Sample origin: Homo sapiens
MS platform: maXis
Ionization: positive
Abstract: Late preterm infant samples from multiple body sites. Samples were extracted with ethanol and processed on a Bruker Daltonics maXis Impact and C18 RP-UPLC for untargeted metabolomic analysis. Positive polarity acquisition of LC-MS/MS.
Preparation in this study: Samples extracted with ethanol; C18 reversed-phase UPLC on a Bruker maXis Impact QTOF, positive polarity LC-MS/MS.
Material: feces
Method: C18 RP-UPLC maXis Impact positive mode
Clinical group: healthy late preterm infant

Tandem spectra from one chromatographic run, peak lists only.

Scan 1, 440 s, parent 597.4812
# M/Z Relative
71.089 8
85.105 15
87.049 5
89.064 69
90.067 3
99.121 5
111.121 5
113.137 5
117.096 7
127.153 5
131.075 3
133.091 100
134.094 8
177.119 41
178.122 5
183.218 4
221.147 7
227.247 3
271.274 3
315.302 3
318.219 5
318.720 3
340.234 7
362.248 5
371.241 3
384.260 3
415.271 5
553.454 3

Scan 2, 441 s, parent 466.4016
# M/Z Relative
71.089 15
83.089 4
85.105 30
86.109 4
87.047 3
89.064 93
90.067 7
97.105 4
107.075 5
111.122 7
113.137 5
117.094 4
127.153 5
133.091 100
134.094 8
151.103 4
177.119 34
178.122 4
195.131 6
221.146 3
239.158 8
283.187 16
284.186 3
289.171 5
296.203 4
333.202 7
375.211 3
377.230 5

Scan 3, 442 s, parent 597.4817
# M/Z Relative
71.089 7
85.105 16
87.048 6
89.064 75
90.068 3
97.105 3
99.121 4
111.122 4
113.137 5
117.096 7
127.153 6
131.076 3
133.091 100
134.095 8
141.169 3
177.119 37
178.122 3
183.218 9
221.147 7
271.273 3
315.302 3
318.219 6
340.234 5
340.736 3
362.247 4
371.244 3
384.262 4
415.269 6

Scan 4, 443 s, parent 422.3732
# M/Z Relative
69.075 2
71.089 15
83.091 3
85.105 38
86.110 3
89.064 100
90.067 7
99.122 4
107.075 6
111.122 6
113.138 2
127.155 2
133.091 77
134.094 7
151.103 7
177.119 29
180.998 3
195.131 13
239.158 23
240.162 6
252.173 4
274.190 11
274.696 5
333.202 4
377.226 5
377.341 2

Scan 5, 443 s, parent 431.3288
# M/Z Relative
89.064 8
133.091 6
251.088 2
277.107 3
428.290 18
428.791 16
429.336 100

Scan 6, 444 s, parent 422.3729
# M/Z Relative
69.075 3
71.090 18
83.090 2
85.105 26
86.106 3
87.048 4
89.064 100
90.068 6
97.105 2
107.075 3
113.136 3
127.154 3
133.091 75
134.096 4
151.102 7
177.118 13
181.000 4
195.131 4
239.160 22
274.190 6
289.173 3
333.204 3

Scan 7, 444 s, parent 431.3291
# M/Z Relative
73.031 2
89.063 12
102.072 2
133.091 11
177.119 3
207.061 3
233.080 2
251.089 3
277.107 3
406.274 4
406.784 2
428.289 27
428.791 29
429.336 100
429.795 2

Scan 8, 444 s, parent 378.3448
# M/Z Relative
69.073 4
71.089 18
72.095 3
85.105 37
86.108 4
89.064 100
90.067 9
107.075 10
113.136 3
133.091 67
134.094 7
151.102 13
177.119 13
195.130 44
196.133 3
230.159 2

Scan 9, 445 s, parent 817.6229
# M/Z Relative
85.105 9
87.048 7
89.064 46
97.105 3
99.120 4
113.137 9
117.095 12
127.152 7
131.076 8
133.091 100
134.095 8
161.122 5
175.102 8
177.119 52
178.122 3
183.217 21
184.221 4
221.147 14
227.247 7
265.175 6
271.274 9
309.202 4
315.303 10
428.287 5
428.792 4
450.301 5
783.488 6
817.622 8

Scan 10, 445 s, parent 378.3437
# M/Z Relative
71.090 33
72.092 4
83.089 3
85.106 44
86.108 7
89.063 100
90.066 3
99.118 4
107.074 15
113.136 5
127.155 4
133.092 74
134.093 6
151.102 11
177.118 11
195.096 2
195.130 37
196.135 6
230.167 4
233.078 3
251.087 3
277.105 3
378.338 3

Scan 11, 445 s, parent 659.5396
# M/Z Relative
71.089 4
85.105 9
89.064 48
99.121 4
113.137 7
117.095 6
127.153 8
133.091 100
134.094 7
141.169 4
177.119 55
178.122 5
183.217 15
221.146 12
227.245 6
265.174 5
271.273 10
309.203 4
315.302 9
340.233 6
362.247 6
384.261 5
406.276 4
415.270 4
459.298 13
641.509 26
642.512 10
659.540 11

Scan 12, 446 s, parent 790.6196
# M/Z Relative
85.105 10
87.048 5
89.064 45
113.136 7
117.095 10
127.152 5
131.075 5
133.091 100
134.094 7
161.123 6
175.102 8
177.119 60
178.123 6
183.218 20
184.221 4
221.147 16
227.246 8
265.174 7
271.274 12
309.203 5
315.302 12
406.275 5
428.289 5
591.385 4
729.568 6
773.596 16
774.598 8
790.621 59

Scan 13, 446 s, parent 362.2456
# M/Z Relative
161.071 4
163.034 6
174.079 2
181.045 4
183.085 5
189.050 6
196.096 2
205.096 4
207.062 18
225.072 5
227.111 4
233.077 14
234.083 2
249.124 4
251.089 23
252.176 2
271.140 5
274.188 2
277.106 16
278.112 2
295.120 3
303.124 4
318.222 2
321.133 9
340.231 15
340.735 5
345.243 3
362.246 100

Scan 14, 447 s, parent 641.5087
# M/Z Relative
71.090 8
85.105 13
87.048 6
89.064 63
90.068 4
99.121 5
111.120 3
113.137 6
117.095 7
127.153 6
131.075 3
133.091 100
134.094 7
141.169 3
177.119 40
178.121 3
183.218 14
221.147 6
227.246 5
271.273 5
315.302 3
340.232 8
340.734 3
362.246 5
362.747 3
384.262 3
459.299 4
641.510 3

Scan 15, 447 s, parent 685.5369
# M/Z Relative
71.089 4
85.105 13
87.048 5
89.063 61
99.122 5
113.137 7
117.096 8
127.152 7
131.075 5
133.091 100
134.095 6
141.169 4
175.103 5
177.119 48
178.122 4
183.218 16
221.147 11
227.246 6
265.174 3
271.274 5
315.302 5
340.231 3
362.247 7
384.260 6
406.276 3
503.327 4
651.402 3
685.536 3

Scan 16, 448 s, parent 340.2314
# M/Z Relative
105.038 15
139.057 3
161.070 11
163.033 8
163.081 14
181.046 8
183.084 5
189.049 7
205.098 6
207.062 19
225.073 7
227.113 10
233.078 15
249.127 4
251.089 29
259.095 3
274.187 3
275.202 3
277.106 24
280.275 7
295.117 3
296.204 3
298.286 11
303.124 3
318.217 11
318.717 3
321.134 9
340.232 100

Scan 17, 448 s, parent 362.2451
# M/Z Relative
139.057 2
145.024 3
161.071 7
163.034 7
181.044 6
183.085 7
189.052 7
205.100 4
207.061 17
208.067 2
225.072 3
227.113 5
233.079 15
249.130 3
251.089 30
252.091 2
252.180 2
271.141 4
277.105 17
295.117 3
296.201 3
303.121 5
318.218 3
319.227 2
321.134 7
340.233 13
340.735 4
362.246 100

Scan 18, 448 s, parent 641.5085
# M/Z Relative
71.089 7
85.105 17
87.048 4
89.064 73
90.067 4
99.121 5
111.121 3
113.136 5
117.096 8
127.153 7
131.075 4
133.091 100
134.094 8
141.169 3
175.103 3
177.119 41
178.123 4
183.218 15
221.147 8
227.246 4
271.273 3
315.301 3
340.232 8
362.247 5
384.259 3
428.288 9
459.298 3
607.372 3

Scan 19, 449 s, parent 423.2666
# M/Z Relative
89.063 2
134.989 9
153.000 41
162.985 32
180.996 100
182.000 4
199.007 17
237.061 5

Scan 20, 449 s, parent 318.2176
# M/Z Relative
100.996 4
105.036 5
106.042 5
119.006 3
139.058 4
145.024 4
149.065 13
150.068 10
161.070 15
163.034 13
181.045 12
183.084 13
189.051 8
205.098 10
207.062 30
225.072 7
227.114 12
233.078 21
247.092 3
251.089 38
252.095 5
275.201 4
277.106 25
295.116 3
296.205 10
296.708 7
301.219 3
318.218 100

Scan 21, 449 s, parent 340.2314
# M/Z Relative
95.089 4
105.038 14
109.105 6
128.147 3
142.164 16
154.128 8
161.071 8
163.034 6
163.081 11
172.140 9
181.043 4
183.083 5
189.049 6
205.098 4
207.062 14
225.074 4
227.113 4
233.077 13
249.124 5
251.089 17
277.105 14
280.274 64
281.278 12
298.285 100
299.288 19
318.218 9
321.133 7
340.233 60

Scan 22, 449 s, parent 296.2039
# M/Z Relative
95.089 5
100.995 5
109.106 8
119.005 7
133.107 4
137.016 3
139.057 13
145.021 9
147.123 8
148.063 8
161.070 34
163.034 31
181.045 18
183.085 38
189.052 18
205.100 18
207.061 54
208.070 4
225.074 8
233.080 25
234.084 5
251.090 63
252.093 5
274.191 12
274.693 3
275.200 5
277.106 36
296.205 100

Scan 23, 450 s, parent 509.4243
# M/Z Relative
71.089 10
85.105 20
87.048 4
89.063 89
90.067 4
99.120 5
107.073 4
111.121 3
113.136 4
117.095 5
127.153 6
133.091 100
134.094 6
177.118 35
178.122 5
183.216 8
195.130 4
221.147 3
239.158 5
274.190 8
283.185 7
296.205 34
296.707 11
297.206 4
318.219 3
327.214 8
465.396 3
507.330 2

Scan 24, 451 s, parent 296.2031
# M/Z Relative
81.074 4
95.090 8
100.994 5
119.006 7
121.106 5
133.108 4
137.017 4
139.055 6
145.023 16
147.122 4
148.064 7
161.071 35
161.138 4
163.034 33
181.044 22
183.085 30
189.051 16
205.097 23
207.062 63
208.067 4
225.073 16
233.077 43
251.090 61
274.192 9
275.199 5
277.105 39
278.108 5
296.204 100

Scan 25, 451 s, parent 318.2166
# M/Z Relative
100.995 3
105.037 15
106.041 10
119.007 4
126.046 4
139.060 4
145.021 11
148.062 10
149.065 38
150.068 28
161.071 18
163.034 19
181.045 13
183.085 15
189.051 12
205.098 10
207.061 46
225.071 10
226.106 3
227.112 15
233.078 34
251.090 62
252.095 7
274.187 4
277.105 43
295.117 3
296.203 18
318.217 100

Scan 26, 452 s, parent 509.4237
# M/Z Relative
71.089 10
83.089 3
85.105 25
87.048 5
89.063 100
90.067 5
97.105 3
99.120 4
107.074 4
111.121 4
113.136 3
117.096 5
127.152 6
133.091 99
134.094 7
141.169 4
177.119 31
178.123 4
183.217 7
195.130 3
221.145 4
239.157 4
274.189 9
283.187 7
296.203 14
296.707 6
327.213 8
507.328 2

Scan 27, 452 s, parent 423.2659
# M/Z Relative
85.104 2
89.063 12
133.091 9
134.989 10
153.000 43
162.985 34
180.996 100
182.000 4
199.007 17
237.060 4
239.158 3

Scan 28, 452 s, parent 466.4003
# M/Z Relative
71.089 18
83.090 3
85.105 25
86.108 2
87.048 4
89.063 100
90.067 5
97.105 3
99.121 4
111.120 2
113.137 3
117.096 3
127.153 4
133.090 100
134.094 8
151.101 4
177.118 32
178.120 5
180.996 7
183.217 5
195.129 9
227.248 2
239.157 7
252.175 8
253.175 2
283.184 15
284.190 4

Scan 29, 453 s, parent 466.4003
# M/Z Relative
71.089 14
83.089 2
85.104 28
87.047 3
89.063 100
90.067 7
97.105 4
99.120 2
107.074 4
111.120 3
113.137 4
127.153 2
133.091 82
134.094 6
151.103 4
177.118 24
180.995 3
183.217 5
195.130 6
221.147 3
239.157 8
252.174 2
283.185 14

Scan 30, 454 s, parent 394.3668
# M/Z Relative
71.089 10
85.104 35
86.106 5
89.063 91
99.121 5
103.043 6
133.092 86
134.093 5
139.054 8
148.063 5
151.102 36
177.118 15
195.130 100
196.130 8
230.163 22
233.079 5
251.088 5
277.105 17
293.078 5
377.344 13
392.270 6

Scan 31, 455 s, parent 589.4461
# M/Z Relative
318.216 1
531.405 1
532.408 1
547.369 1
586.241 1
587.433 2
589.447 100

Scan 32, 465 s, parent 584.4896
# M/Z Relative
85.104 9
87.046 4
89.063 49
117.094 4
127.152 7
133.090 100
134.093 12
141.168 5
177.118 53
178.118 6
197.234 7
221.145 13
223.053 4
241.260 4
265.176 5
279.082 5
285.288 5
327.211 8
329.312 5
347.235 4
371.239 27
372.238 4
523.435 4
547.368 4
567.463 25
568.465 5
581.406 5
584.487 14

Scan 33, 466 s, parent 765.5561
# M/Z Relative
89.063 1
133.089 1
337.115 1
453.335 1
762.607 1
765.557 100

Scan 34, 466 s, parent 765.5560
# M/Z Relative
133.088 1
337.112 1
763.546 1
765.556 100

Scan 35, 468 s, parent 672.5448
# M/Z Relative
71.088 4
85.105 6
89.062 57
99.121 7
113.137 6
117.096 7
127.151 9
131.074 6
133.090 100
134.094 7
141.168 5
175.102 5
177.117 51
178.120 5
197.231 17
221.145 17
239.157 4
265.170 6
285.288 9
329.316 6
355.292 10
415.266 6
459.293 12
655.522 26
656.522 9
669.446 7
670.393 4
672.549 32

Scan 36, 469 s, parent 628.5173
# M/Z Relative
85.104 11
89.062 56
97.103 5
99.121 9
113.135 5
127.151 7
133.090 100
134.092 6
141.168 7
149.063 5
177.116 43
178.122 6
197.234 16
221.144 12
241.261 5
261.117 16
265.171 5
283.182 7
285.287 8
329.311 5
337.112 7
409.137 18
415.268 18
507.215 5
611.491 27
612.492 12
625.438 7
628.513 19

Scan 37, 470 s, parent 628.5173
# M/Z Relative
71.089 5
85.104 12
89.063 54
113.136 7
117.094 6
127.151 7
133.089 100
134.093 6
141.166 4
149.062 6
177.117 44
197.229 13
221.145 9
239.158 4
265.171 4
283.180 4
285.287 7
309.197 5
327.211 5
329.314 7
337.113 4
409.139 7
415.261 12
567.460 4
611.491 22
612.491 9
625.412 4
628.520 22

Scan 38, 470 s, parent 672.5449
# M/Z Relative
71.090 8
85.105 10
89.062 51
99.121 6
113.136 5
117.092 7
127.152 9
133.089 100
141.168 10
163.078 5
177.117 56
178.123 7
183.215 5
197.232 19
221.145 17
265.170 7
285.289 6
309.199 10
327.212 5
329.312 9
371.242 5
459.295 15
655.522 23
656.518 8
669.446 9
670.373 7
670.427 6
672.546 31

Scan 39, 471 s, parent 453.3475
# M/Z Relative
89.065 7
109.104 7
119.090 9
121.102 11
125.064 6
133.089 18
139.079 7
163.116 22
175.118 6
177.171 6
187.154 9
189.169 8
191.111 7
205.164 67
206.165 8
215.148 37
216.156 6
229.164 61
230.167 7
231.180 12
233.159 71
234.160 10
239.157 7
247.177 19
435.337 30
436.342 13
451.280 67
453.341 100

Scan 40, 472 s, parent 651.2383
# M/Z Relative
337.113 100
338.117 20
339.119 2
647.484 5
648.490 13
649.452 3
649.483 4

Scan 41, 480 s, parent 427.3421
# M/Z Relative
119.088 2
121.104 3
135.119 3
147.119 2
149.138 2
152.999 2
177.133 2
213.171 2
231.180 2
243.177 3
259.212 2
267.065 2
273.227 7
274.231 2
311.239 2
311.301 5
353.294 3
363.309 2
381.325 31
382.328 7
383.333 2
427.345 100

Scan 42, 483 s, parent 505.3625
# M/Z Relative
121.105 1
136.055 1
156.079 1
186.090 1
199.099 1
309.173 1
337.170 2
377.203 2
502.393 14
503.350 2
503.401 3
505.362 100

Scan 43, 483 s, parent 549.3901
# M/Z Relative
133.089 1
201.115 1
215.137 1
233.085 1
337.113 8
338.118 1
421.232 1
545.417 1
546.418 14
547.375 5
547.417 5
547.503 1
549.389 100

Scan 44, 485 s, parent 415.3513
# M/Z Relative
75.047 3
95.091 3
397.303 3
413.333 100

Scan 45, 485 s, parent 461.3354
# M/Z Relative
95.087 2
109.102 2
135.120 2
137.135 1
155.075 2
171.067 2
175.150 2
176.157 2
189.127 1
217.163 2
293.144 3
404.346 2
422.360 15
423.360 3
440.372 4
458.304 2
458.364 19
459.300 3
459.369 4
461.335 100

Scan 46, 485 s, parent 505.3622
# M/Z Relative
97.104 1
149.065 1
337.172 2
377.210 2
501.382 1
502.314 2
502.392 38
503.391 12
505.362 100

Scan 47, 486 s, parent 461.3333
# M/Z Relative
95.088 2
107.087 3
119.089 2
121.106 2
126.025 2
133.103 3
137.136 2
142.063 2
147.116 2
149.136 2
187.151 2
189.168 3
201.173 2
211.155 2
215.180 2
288.246 2
293.148 3
404.352 2
422.360 8
423.355 2
440.372 4
457.360 2
458.365 50
459.285 2
459.323 4
459.366 15
461.335 100

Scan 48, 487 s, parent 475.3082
# M/Z Relative
105.072 2
109.102 3
113.026 2
139.005 5
147.122 3
151.080 2
185.011 2
217.168 3
251.052 73
252.056 13
269.068 2
307.116 100
308.118 15
340.276 2
363.181 78
364.184 22
365.194 3
412.342 2
419.242 8
420.254 4
427.332 3
428.338 2
437.346 2
441.351 2
472.342 12
473.292 4
473.355 6

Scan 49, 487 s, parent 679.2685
# M/Z Relative
337.113 52
338.115 8
365.144 100
366.147 24
367.152 3
677.494 6

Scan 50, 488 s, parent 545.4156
# M/Z Relative
289.257 1
337.113 7
338.111 2
543.393 3
545.414 100

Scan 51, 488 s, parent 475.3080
# M/Z Relative
105.073 3
107.088 3
121.103 3
135.118 3
139.008 6
147.119 3
175.022 3
185.012 4
217.161 3
251.053 74
252.055 10
269.064 6
307.116 100
308.122 14
337.116 3
363.101 3
363.181 82
364.184 19
365.176 2
419.243 9
420.245 5
454.350 3
472.345 14
473.340 8
